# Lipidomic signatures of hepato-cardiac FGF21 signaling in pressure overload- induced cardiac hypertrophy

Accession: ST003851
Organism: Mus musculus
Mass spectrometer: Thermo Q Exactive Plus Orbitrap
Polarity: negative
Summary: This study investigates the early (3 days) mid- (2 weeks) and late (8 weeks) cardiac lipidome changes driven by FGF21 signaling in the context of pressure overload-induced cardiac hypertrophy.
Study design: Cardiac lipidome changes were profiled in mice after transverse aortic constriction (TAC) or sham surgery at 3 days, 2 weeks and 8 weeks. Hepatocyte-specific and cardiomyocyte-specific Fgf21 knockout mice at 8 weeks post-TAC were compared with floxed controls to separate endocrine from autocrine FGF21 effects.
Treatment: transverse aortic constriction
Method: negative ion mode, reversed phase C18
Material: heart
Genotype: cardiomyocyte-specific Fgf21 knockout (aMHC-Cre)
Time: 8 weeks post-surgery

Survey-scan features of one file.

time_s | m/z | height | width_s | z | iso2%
354 | 255.2326 | 1.7e5 | 13 | - | -
354 | 174.0759 | 1.6e5 | 8 | - | -
354 | 724.4931 | 1.4e5 | 5 | - | -
354 | 166.8898 | 1.1e5 | 15 | - | -
354 | 225.1238 | 7.9e4 | 36 | - | -
356 | 159.9743 | 3.8e5 | 7 | - | -
356 | 944.3934 | 3.4e5 | 5 | - | -
356 | 150.8882 | 3.3e5 | 5 | - | -
356 | 854.4288 | 3.2e5 | 4 | - | -
356 | 311.1633 | 1.5e5 | 6 | - | -
356 | 163.8882 | 1.1e5 | 6 | - | -
358 | 947.3944 | 3.9e5 | 5 | - | -
358 | 919.4425 | 3.0e5 | 6 | 1 | -
358 | 800.5242 | 1.8e5 | 8 | - | -
358 | 180.8583 | 1.8e5 | 7 | - | -
358 | 177.8588 | 1.7e5 | 5 | - | -
358 | 798.5294 | 1.6e5 | 6 | - | -
358 | 174.8597 | 1.5e5 | 6 | - | -
358 | 387.0269 | 1.2e5 | 6 | - | -
358 | 196.8779 | 9.0e4 | 12 | - | -
358 | 233.1542 | 8.9e4 | 25 | - | -
358 | 301.0116 | 8.2e4 | 21 | - | -
358 | 154.9912 | 7.3e4 | 21 | - | -
358 | 319.0021 | 6.8e4 | 18 | - | -
358 | 874.5610 | 2.1e5 | 2 | - | -
358 | 170.9862 | 1.3e5 | 9 | - | -
358 | 333.0178 | 1.2e5 | 13 | - | -
358 | 246.9997 | 1.2e5 | 95 | - | -
358 | 373.0114 | 1.1e5 | 14 | - | -
358 | 233.0037 | 1.1e5 | 7 | - | -
358 | 465.0181 | 1.0e5 | 11 | - | -
358 | 284.9968 | 7.9e4 | 16 | - | -
358 | 305.0231 | 7.2e4 | 19 | - | -
359 | 732.4979 | 1.1e5 | 6 | - | -
359 | 547.0582 | 6.5e4 | 16 | - | -
359 | 253.1192 | 6.4e4 | 20 | - | -
360 | 206.9415 | 3.0e5 | 31 | - | -
360 | 233.9302 | 1.1e5 | 13 | - | -
360 | 726.6454 | 9.5e4 | 15 | - | -
360 | 212.9972 | 9.3e4 | 19 | - | -
